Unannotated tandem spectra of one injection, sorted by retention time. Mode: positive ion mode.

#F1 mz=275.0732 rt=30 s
Tall (>30%): 275.074 | Medium (10-30%): 215.056	245.067 | Short (<10%): 61.939	68.083	90.978	93.073	103.041	149.972	164.018	185.043	215.037	217.073	236.129

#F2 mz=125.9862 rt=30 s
Tall (>30%): 84.960	124.087 | Medium (10-30%): 102.972 | Short (<10%): 56.966	81.046	81.071	82.067	83.051	84.046	84.057	109.077	120.982	124.041	125.988

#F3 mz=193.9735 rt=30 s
Tall (>30%): 128.019	129.021	130.018 | Medium (10-30%): 86.993	89.060	100.025	105.004	110.010	146.030 | Short (<10%): 82.014	113.965	118.035	148.029	171.040

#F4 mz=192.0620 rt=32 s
Tall (>30%): 128.019 | Medium (10-30%): 100.025	110.009	129.022	130.019	146.030 | Short (<10%): 82.015	86.994	105.004	118.035	151.037	161.098	166.982	169.042

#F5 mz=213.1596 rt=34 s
Tall (>30%): 84.960	88.076	88.953 | Medium (10-30%): 106.965	143.997	147.991	213.163 | Short (<10%): 93.071	102.972	125.988	128.952	129.980	132.904	146.962

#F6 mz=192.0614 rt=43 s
Tall (>30%): 128.019 | Medium (10-30%): 100.025	110.009	129.022	146.030 | Short (<10%): 59.050	68.984	82.015	86.994	105.005	118.035	130.018	147.031	151.035

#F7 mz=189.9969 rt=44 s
Tall (>30%): 128.019 | Medium (10-30%): 100.025	110.009	146.030	164.983	166.981 | Short (<10%): 82.014	86.994	105.004	118.037	122.963	124.960	149.023	151.036

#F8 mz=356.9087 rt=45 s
Tall (>30%): 90.977	220.934 | Medium (10-30%): 288.921 | Short (<10%): 54.971	268.008	321.860

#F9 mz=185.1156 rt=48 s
Tall (>30%): 84.960 | Medium (10-30%): 102.971	143.997 | Short (<10%): 98.986	107.087	113.965	120.981	121.102	125.986	131.976	159.971	162.010	167.109	185.117

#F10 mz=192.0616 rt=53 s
Tall (>30%): 128.019 | Medium (10-30%): 59.050	100.025	110.010	129.022	130.017	146.030 | Short (<10%): 68.984	82.014	86.994	105.005	118.035	147.033	151.036

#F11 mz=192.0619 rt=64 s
Tall (>30%): 128.019 | Medium (10-30%): 59.050	100.025	110.009	129.022	130.017	146.030 | Short (<10%): 82.015	86.994	105.005	118.035	147.031	151.037	166.981

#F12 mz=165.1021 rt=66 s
Tall (>30%): 84.960 | Medium (10-30%): 102.971	165.102 | Short (<10%): 100.025	107.087	120.981	125.986	143.997	148.078

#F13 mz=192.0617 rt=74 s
Tall (>30%): 128.019 | Medium (10-30%): 59.050	100.025	110.010	129.022	130.017	146.030 | Short (<10%): 82.014	86.994	105.004	118.035	147.033	151.036	161.096

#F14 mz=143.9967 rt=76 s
Tall (>30%): 121.966 | Medium (10-30%): 62.930	84.960 | Short (<10%): 56.966	59.061	79.019	80.941	81.071	88.024	102.972	103.957	120.024	122.971	131.963

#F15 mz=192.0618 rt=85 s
Tall (>30%): 128.019 | Medium (10-30%): 59.050	100.025	110.010	129.022	130.019	146.030 | Short (<10%): 82.015	86.994	105.004	118.035	147.031	151.036	166.982

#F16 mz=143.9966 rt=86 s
Tall (>30%): 121.966 | Medium (10-30%): 62.930	84.960 | Short (<10%): 56.966	59.061	70.014	79.019	80.941	81.071	88.024	102.971	103.956	120.024	131.964

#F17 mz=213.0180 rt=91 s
Tall (>30%): 84.960	88.077	88.953	143.997 | Medium (10-30%): 102.972	125.988	147.992 | Short (<10%): 89.061	95.050	99.045	106.965	129.981	132.904	195.140

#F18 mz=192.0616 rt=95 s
Tall (>30%): 128.019 | Medium (10-30%): 59.050	100.025	110.010	129.022	130.017	146.030 | Short (<10%): 82.015	86.994	105.004	118.035	147.033	151.036	161.096

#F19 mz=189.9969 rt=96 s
Tall (>30%): 128.019 | Medium (10-30%): 100.025	110.010	146.030	164.983	166.982 | Short (<10%): 82.015	86.994	105.005	122.963	124.961	149.023	151.036	161.098

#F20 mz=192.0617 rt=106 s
Tall (>30%): 128.020 | Medium (10-30%): 59.050	100.025	110.009	129.021	130.017	146.030 | Short (<10%): 82.015	86.993	105.004	118.035	147.031	151.036	166.984

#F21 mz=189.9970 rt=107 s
Tall (>30%): 128.019 | Medium (10-30%): 100.025	110.009	146.030	164.983	166.981 | Short (<10%): 59.050	82.015	86.994	105.004	118.037	124.961	149.023	151.037

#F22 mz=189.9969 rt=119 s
Tall (>30%): 128.019 | Medium (10-30%): 100.026	110.010	146.030	164.983	166.982 | Short (<10%): 59.050	82.015	86.994	105.004	122.963	124.961	149.024	151.037

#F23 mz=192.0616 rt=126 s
Tall (>30%): 128.019 | Medium (10-30%): 59.050	86.993	100.025	105.004	129.022	130.018	146.030 | Short (<10%): 68.984	82.014	110.009	118.035	161.098	166.981

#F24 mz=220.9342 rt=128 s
Tall (>30%): 87.045	90.977 | Short (<10%): 66.913	101.081	139.082	139.095	157.976

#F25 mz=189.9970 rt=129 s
Tall (>30%): 128.019 | Medium (10-30%): 100.025	110.010	146.030	164.983	166.982 | Short (<10%): 82.015	86.994	105.005	118.037	122.962	124.960	149.023	151.036

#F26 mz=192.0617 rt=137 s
Tall (>30%): 128.019 | Medium (10-30%): 59.050	100.025	110.010	129.022	130.018	146.030 | Short (<10%): 82.014	86.994	105.005	118.035	151.035	161.096	166.981

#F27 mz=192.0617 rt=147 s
Tall (>30%): 128.019 | Medium (10-30%): 100.025	110.010	129.022	130.019	146.032 | Short (<10%): 59.050	82.015	86.994	105.005	118.035	151.036	161.099	166.982

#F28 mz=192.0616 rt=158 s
Tall (>30%): 128.019 | Medium (10-30%): 59.050	100.025	110.010	129.022	130.018	146.030 | Short (<10%): 82.015	86.994	105.004	118.035	147.033	151.036	161.096

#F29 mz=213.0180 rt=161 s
Tall (>30%): 84.960	88.953	143.997 | Medium (10-30%): 88.076	102.972	125.986	147.992 | Short (<10%): 89.061	95.087	129.981	133.087	141.002	195.125	195.140

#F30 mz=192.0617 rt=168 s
Tall (>30%): 128.019 | Medium (10-30%): 100.025	110.009	129.022	130.017	146.030 | Short (<10%): 59.050	82.014	86.994	105.004	118.035	147.031	151.036	166.981

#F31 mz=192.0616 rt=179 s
Tall (>30%): 128.019 | Medium (10-30%): 100.025	110.009	129.021	130.018	146.030 | Short (<10%): 59.050	82.015	86.994	105.004	118.035	147.031	151.036	166.982

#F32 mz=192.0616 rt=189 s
Tall (>30%): 128.019 | Medium (10-30%): 100.025	110.010	129.020	130.018	146.030 | Short (<10%): 59.050	82.014	86.994	105.004	118.035	147.033	151.036	166.981

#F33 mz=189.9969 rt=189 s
Tall (>30%): 128.019 | Medium (10-30%): 100.025	110.009	146.030	164.983	166.981 | Short (<10%): 68.984	82.014	86.993	105.004	118.035	124.960	149.023	151.036

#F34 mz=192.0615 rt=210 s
Tall (>30%): 128.019 | Medium (10-30%): 100.025	110.010	129.022	130.019	146.030 | Short (<10%): 59.050	82.014	86.994	105.004	118.035	147.031	151.036	166.981

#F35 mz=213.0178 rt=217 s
Tall (>30%): 84.960	88.077	88.953 | Medium (10-30%): 92.118	102.972	106.964	125.988	143.997	147.990 | Short (<10%): 129.980	141.002	158.029	195.124	195.140

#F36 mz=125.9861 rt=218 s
Tall (>30%): 84.961	124.089 | Medium (10-30%): 81.072	124.078 | Short (<10%): 54.894	58.066	92.049	99.082	102.972	106.067	124.041

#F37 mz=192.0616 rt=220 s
Tall (>30%): 128.019 | Medium (10-30%): 100.025	110.009	129.022	130.019	146.030 | Short (<10%): 59.050	82.015	86.994	105.004	118.036	147.033	151.036	166.982

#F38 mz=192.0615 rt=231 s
Tall (>30%): 128.019 | Medium (10-30%): 100.025	110.010	129.021	130.018	146.030 | Short (<10%): 59.050	82.014	86.994	105.004	118.035	147.031	151.036	166.981

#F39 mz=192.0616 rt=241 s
Tall (>30%): 128.019 | Medium (10-30%): 100.025	110.009	129.022	130.017	146.030 | Short (<10%): 59.050	82.014	86.994	105.004	118.035	147.031	151.035	166.981

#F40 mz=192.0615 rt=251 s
Tall (>30%): 128.019 | Medium (10-30%): 100.025	110.009	129.022	130.018	146.030 | Short (<10%): 59.050	82.014	86.993	105.004	118.035	147.033	151.036	166.981

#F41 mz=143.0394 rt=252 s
Tall (>30%): 121.966 | Medium (10-30%): 62.930	79.019	88.024 | Short (<10%): 59.061	60.046	70.014	80.941	84.961	100.113	101.073	103.957	120.024	131.964

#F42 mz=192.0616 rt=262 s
Tall (>30%): 128.019 | Medium (10-30%): 100.025	110.009	129.022	130.019	146.030 | Short (<10%): 59.050	82.014	86.994	105.004	118.035	147.031	151.036	166.981

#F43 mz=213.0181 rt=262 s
Tall (>30%): 84.960	88.076	88.953 | Medium (10-30%): 106.965	125.988	129.981	143.999	147.990 | Short (<10%): 102.972	107.087	135.118	167.014	184.107	195.141

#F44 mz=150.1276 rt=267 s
Tall (>30%): 89.060	100.025	128.019	150.128 | Medium (10-30%): 82.014	86.994	105.004	118.035	134.060	146.030 | Short (<10%): 68.984	110.010	123.016	129.021

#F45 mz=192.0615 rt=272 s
Tall (>30%): 128.019 | Medium (10-30%): 100.025	110.009	129.022	130.017	146.030 | Short (<10%): 59.050	82.014	86.994	105.004	118.035	147.033	151.035	166.982

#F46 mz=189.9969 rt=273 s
Tall (>30%): 128.019 | Medium (10-30%): 100.025	110.009	146.030	164.983	166.982 | Short (<10%): 68.984	82.015	86.994	105.004	118.035	124.960	149.023	151.036

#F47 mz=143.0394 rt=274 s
Tall (>30%): 121.966 | Medium (10-30%): 62.930	79.019	88.024 | Short (<10%): 56.966	59.061	60.046	70.014	80.941	84.960	101.072	103.956	120.024	131.962

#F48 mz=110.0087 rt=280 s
Tall (>30%): 108.081 | Medium (10-30%): 67.055	69.046	70.066

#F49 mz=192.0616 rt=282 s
Tall (>30%): 128.019 | Medium (10-30%): 100.025	110.009	129.022	130.018	146.030 | Short (<10%): 59.050	82.014	86.994	105.004	118.035	147.031	151.035	166.984

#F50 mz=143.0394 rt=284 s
Tall (>30%): 121.966 | Medium (10-30%): 62.930	79.019	88.024 | Short (<10%): 56.966	59.061	60.046	70.014	80.941	84.960	101.072	103.957	120.025	131.962

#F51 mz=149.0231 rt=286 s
Tall (>30%): 123.965	128.019 | Medium (10-30%): 64.928	89.060	100.025	146.030	149.023 | Short (<10%): 86.994	105.004	105.956	110.010	118.035	124.969	146.982

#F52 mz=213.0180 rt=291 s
Tall (>30%): 84.960	88.076	88.953	143.997 | Medium (10-30%): 102.972	106.965	125.988	129.980	147.992 | Short (<10%): 71.050	89.061	92.118	124.975	132.904

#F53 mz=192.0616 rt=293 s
Tall (>30%): 128.019 | Medium (10-30%): 100.025	110.010	129.022	130.017	146.030 | Short (<10%): 59.050	68.984	82.014	86.994	105.004	118.035	147.033	151.035

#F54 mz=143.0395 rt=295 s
Tall (>30%): 121.966 | Medium (10-30%): 62.930	79.019 | Short (<10%): 59.061	60.046	70.013	80.941	84.960	88.024	97.030	101.072	103.957	120.024	131.964

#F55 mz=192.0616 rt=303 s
Tall (>30%): 128.019 | Medium (10-30%): 100.025	110.009	129.020	130.018	146.030 | Short (<10%): 59.050	82.014	86.994	105.004	118.035	147.033	151.036	166.982

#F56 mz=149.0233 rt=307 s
Tall (>30%): 123.965	128.019 | Medium (10-30%): 64.928	89.060	100.025	105.004	146.030	149.024 | Short (<10%): 73.066	86.993	110.010	118.036	124.969	146.982

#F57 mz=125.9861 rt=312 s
Tall (>30%): 124.087 | Medium (10-30%): 81.071	84.960	124.078 | Short (<10%): 58.067	83.062	97.067	99.082	106.067	109.065	124.040

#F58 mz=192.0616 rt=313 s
Tall (>30%): 128.020 | Medium (10-30%): 100.025	110.009	129.020	130.017	146.030 | Short (<10%): 59.050	82.015	86.994	105.004	118.035	147.031	151.036	166.982

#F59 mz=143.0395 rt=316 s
Tall (>30%): 121.966 | Medium (10-30%): 62.930	79.019 | Short (<10%): 56.966	59.061	70.014	80.941	84.960	88.024	97.030	100.114	103.957	120.024	131.962

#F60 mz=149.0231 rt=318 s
Tall (>30%): 123.965	128.019 | Medium (10-30%): 64.928	89.060	100.025	149.024 | Short (<10%): 73.066	86.994	105.005	105.955	110.010	118.035	134.062	146.030

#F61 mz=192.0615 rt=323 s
Tall (>30%): 128.019 | Medium (10-30%): 100.025	110.009	129.022	130.017	146.030 | Short (<10%): 59.050	82.014	86.994	105.004	118.035	147.033	148.029	151.036

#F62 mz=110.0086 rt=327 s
Tall (>30%): 108.082 | Medium (10-30%): 67.056	69.046	70.066

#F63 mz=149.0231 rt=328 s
Tall (>30%): 123.965	128.019 | Medium (10-30%): 64.928	89.060	100.025	146.030	149.023 | Short (<10%): 73.066	82.015	86.994	105.004	110.010	118.037	146.982

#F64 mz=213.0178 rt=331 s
Tall (>30%): 84.960	88.953	143.997 | Medium (10-30%): 88.076	102.972	106.964	125.988	147.991 | Short (<10%): 81.071	95.087	107.087	125.979	129.980	171.150

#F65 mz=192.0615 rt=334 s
Tall (>30%): 128.019 | Medium (10-30%): 100.025	110.009	129.022	130.018	146.030 | Short (<10%): 59.050	82.014	86.994	105.004	118.035	147.033	151.035	166.982

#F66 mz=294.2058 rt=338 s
Tall (>30%): 294.206 | Medium (10-30%): 90.978	193.089	252.164 | Short (<10%): 59.999	72.082	81.869	90.973	149.012	163.077	165.057

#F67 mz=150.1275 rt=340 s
Tall (>30%): 89.060	100.025	128.019	150.128 | Medium (10-30%): 82.014	86.994	105.004	110.009	118.035	129.021	134.062	146.030 | Short (<10%): 101.026	123.015

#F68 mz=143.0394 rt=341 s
Tall (>30%): 121.966 | Medium (10-30%): 62.930	79.019 | Short (<10%): 56.966	59.061	60.046	70.014	80.941	84.960	88.024	100.114	103.957	120.024	131.962

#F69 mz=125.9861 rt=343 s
Tall (>30%): 124.087 | Medium (10-30%): 81.071	84.961	124.078 | Short (<10%): 58.066	85.900	106.066	124.041

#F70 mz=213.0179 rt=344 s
Tall (>30%): 84.960	88.076	88.953	143.999	147.990 | Medium (10-30%): 102.972	106.965	125.988	129.981 | Short (<10%): 89.061	95.087	102.966	137.097	141.002

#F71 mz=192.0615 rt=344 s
Tall (>30%): 128.019 | Medium (10-30%): 100.025	110.009	129.022	130.017	146.030 | Short (<10%): 59.050	82.014	86.994	105.004	118.035	147.031	151.035	166.984

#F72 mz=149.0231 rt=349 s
Tall (>30%): 123.965	128.019 | Medium (10-30%): 64.928	89.060	100.025	149.023 | Short (<10%): 86.994	105.005	105.955	110.010	118.035	124.969	146.032	146.980

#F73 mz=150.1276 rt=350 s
Tall (>30%): 89.060	100.026	128.019	150.128 | Medium (10-30%): 82.014	86.994	105.004	110.010	118.035	146.030 | Short (<10%): 59.050	73.066	129.022	134.060

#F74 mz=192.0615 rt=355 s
Tall (>30%): 128.019 | Medium (10-30%): 100.025	110.009	129.020	130.017	146.030 | Short (<10%): 59.050	82.015	86.994	105.004	118.035	147.031	151.035	166.981

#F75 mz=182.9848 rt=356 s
Tall (>30%): 84.960	98.985	113.964 | Medium (10-30%): 102.971	127.017	131.974	143.997	159.971 | Short (<10%): 56.943	72.938	90.949	123.082	125.988	141.960

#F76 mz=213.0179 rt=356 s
Tall (>30%): 84.960	88.076	88.953	143.997 | Medium (10-30%): 102.972	106.965	125.988	147.990 | Short (<10%): 89.061	95.086	129.980	135.118	195.124	195.140

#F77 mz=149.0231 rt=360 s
Tall (>30%): 123.965	128.019 | Medium (10-30%): 64.928	89.060	100.025 | Short (<10%): 86.993	105.004	105.955	110.010	118.035	124.969	146.030	146.980	149.023

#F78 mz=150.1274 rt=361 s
Tall (>30%): 89.060	100.025	128.019	150.128 | Medium (10-30%): 82.014	86.994	105.004	110.010	118.035	129.022	134.060	146.030 | Short (<10%): 68.984	133.087

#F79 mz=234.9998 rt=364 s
Tall (>30%): 101.061	152.947	170.958	217.110 | Medium (10-30%): 194.099 | Short (<10%): 134.946	210.927	212.785

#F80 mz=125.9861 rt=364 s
Tall (>30%): 124.087 | Medium (10-30%): 81.071	84.961	124.078 | Short (<10%): 58.066	73.068	78.079	83.062	92.117	103.870	111.148	113.036	124.041

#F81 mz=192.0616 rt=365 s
Tall (>30%): 128.019 | Medium (10-30%): 100.025	110.009	129.022	130.019	146.030 | Short (<10%): 59.050	68.984	82.014	86.994	105.004	118.035	147.033	151.035

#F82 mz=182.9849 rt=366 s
Tall (>30%): 84.960	113.964 | Medium (10-30%): 98.985	102.971	127.017	131.976	141.959	143.999	159.969 | Short (<10%): 72.939	120.982	123.082	125.988	155.048

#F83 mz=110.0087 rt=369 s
Tall (>30%): 69.046	108.081 | Medium (10-30%): 67.056	70.066

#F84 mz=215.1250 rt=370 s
Tall (>30%): 215.125 | Medium (10-30%): 155.073	173.083 | Short (<10%): 80.002	83.050	84.961	88.077	92.951	111.045	132.904	142.895	143.998	151.989	181.124

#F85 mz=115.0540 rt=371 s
Tall (>30%): 72.082 | Short (<10%): 73.086	74.098	80.036

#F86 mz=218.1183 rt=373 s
Tall (>30%): 111.045	155.072	173.082 | Medium (10-30%): 56.986	86.908	101.060	142.907

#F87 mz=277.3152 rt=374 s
Tall (>30%): 114.128 | Medium (10-30%): 72.082 | Short (<10%): 115.131	175.075

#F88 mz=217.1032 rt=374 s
Tall (>30%): 215.126	217.105 | Medium (10-30%): 111.046	155.072	173.083 | Short (<10%): 83.050	92.951	179.079	183.103

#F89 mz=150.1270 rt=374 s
Tall (>30%): 89.060	100.025	128.019	150.128 | Medium (10-30%): 82.014	86.993	105.004	110.010	118.035	146.030 | Short (<10%): 68.984	123.015	129.022	134.062

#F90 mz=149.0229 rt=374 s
Tall (>30%): 123.965	128.019 | Medium (10-30%): 64.928	89.060	100.025 | Short (<10%): 82.015	105.004	105.955	110.010	118.035	124.969	146.030	146.980	149.023

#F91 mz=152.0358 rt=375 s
Tall (>30%): 89.060	100.025	128.019	150.128 | Medium (10-30%): 86.993	105.005	118.035	129.020	130.019	146.030 | Short (<10%): 82.015	102.023	110.011	134.062

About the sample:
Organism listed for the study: Law enforcement seizures, Powder
Material: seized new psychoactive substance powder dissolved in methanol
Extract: methanol
Dataset: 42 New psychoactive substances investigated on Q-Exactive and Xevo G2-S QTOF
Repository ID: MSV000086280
